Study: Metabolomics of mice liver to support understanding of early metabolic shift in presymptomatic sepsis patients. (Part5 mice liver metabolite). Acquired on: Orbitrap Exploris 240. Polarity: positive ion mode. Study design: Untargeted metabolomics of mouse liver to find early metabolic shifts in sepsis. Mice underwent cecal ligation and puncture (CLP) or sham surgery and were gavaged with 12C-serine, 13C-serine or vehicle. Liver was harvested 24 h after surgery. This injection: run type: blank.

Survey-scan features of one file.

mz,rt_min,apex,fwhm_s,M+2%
99.044,0.07,2.3e4,80,-
205.086,0.07,1.9e4,14,-
297.242,0.08,2.1e4,60,-
88.112,0.08,1.8e4,5,-
112.051,0.10,2.2e4,57,-
201.123,0.13,1.9e4,78,-
447.836,0.14,2.5e4,10,-
384.828,0.14,2.2e4,10,-
415.845,0.17,6.7e4,12,-
401.866,0.17,4.2e4,11,-
271.883,0.17,2.4e4,14,-
269.211,0.17,2.3e4,79,-
127.087,0.17,2.2e4,75,-
70.048,0.17,2.1e4,77,-
281.247,0.17,1.8e4,77,-
446.853,0.18,6.8e4,9,-
476.817,0.18,5.1e4,9,-
102.970,0.18,3.0e4,6,-
402.865,0.18,2.4e4,16,-
498.845,0.18,2.0e4,10,-
173.029,0.19,2.8e5,23,-
416.844,0.19,3.1e4,21,-
419.839,0.19,1.8e4,7,-
172.033,0.20,3.3e4,17,-
81.053,0.20,2.0e4,38,-
158.017,0.21,8.9e4,31,-
450.846,0.21,3.8e4,26,-
171.033,0.21,3.5e4,18,-
141.003,0.21,2.5e4,19,-
483.816,0.21,2.1e4,9,-
417.840,0.23,1.8e5,18,-
403.860,0.23,9.8e4,14,-
467.802,0.23,6.2e4,51,-
499.828,0.23,3.5e4,11,-
271.909,0.23,3.2e4,35,-
435.814,0.23,2.9e4,29,-
175.026,0.23,2.9e4,18,-
471.796,0.23,2.1e4,6,-
111.982,0.23,2.0e4,12,-
429.824,0.24,1.4e5,28,-
157.018,0.24,8.5e4,31,-
430.823,0.24,7.6e4,32,-
485.830,0.24,2.3e4,28,-
174.028,0.24,2.1e4,18,-
499.806,0.24,2.0e4,9,-
161.010,0.25,6.6e4,31,-
466.818,0.25,2.9e4,29,-
326.269,0.25,2.2e4,77,-
485.811,0.26,8.3e4,21,-
448.846,0.26,4.1e4,26,-
160.017,0.26,2.8e4,25,-
146.974,0.26,2.2e4,16,-
376.820,0.26,2.1e4,16,-
103.979,0.27,8.7e4,20,-
160.013,0.27,6.5e4,29,-
481.818,0.27,5.6e4,52,-
149.972,0.27,4.5e4,18,-
167.972,0.27,2.7e4,37,-
121.990,0.27,2.5e4,16,-
77.965,0.27,2.5e4,13,-
296.899,0.27,2.1e4,13,-
98.980,0.28,1.1e5,18,-
118.979,0.28,6.8e4,16,-
470.812,0.28,6.3e4,52,-
278.889,0.28,5.6e4,12,-
144.983,0.28,5.3e4,9,-
145.954,0.28,5.0e4,23,-
295.892,0.28,4.7e4,50,-
145.967,0.28,4.7e4,10,-
177.993,0.28,3.1e4,13,-
131.951,0.28,3.1e4,23,-
420.810,0.28,3.0e4,45,-
277.881,0.28,2.6e4,24,-
204.089,0.28,2.3e4,78,-
262.893,0.28,2.2e4,19,-
495.741,0.28,2.2e4,12,-
86.953,0.28,2.1e4,18,-
79.956,0.29,4.5e5,18,-
191.972,0.29,4.1e5,49,-
73.969,0.29,3.5e5,68,-
104.963,0.29,3.0e5,18,-
81.954,0.29,2.2e5,16,-
130.963,0.29,1.1e5,12,-
121.954,0.29,8.3e4,33,-
131.961,0.29,8.0e4,17,-
281.912,0.29,6.8e4,15,-
159.982,0.29,6.1e4,8,-
164.984,0.29,6.0e4,16,-
192.972,0.29,4.3e4,24,-
100.932,0.29,4.2e4,16,-
133.959,0.29,4.0e4,13,-
422.804,0.29,3.8e4,49,-
122.974,0.29,3.8e4,25,-
261.894,0.29,3.7e4,52,-
136.989,0.29,3.6e4,16,-
190.988,0.29,3.3e4,12,-
127.956,0.29,3.1e4,7,-
267.885,0.29,2.5e4,8,-
93.980,0.29,2.2e4,70,-
151.969,0.29,2.1e4,16,-
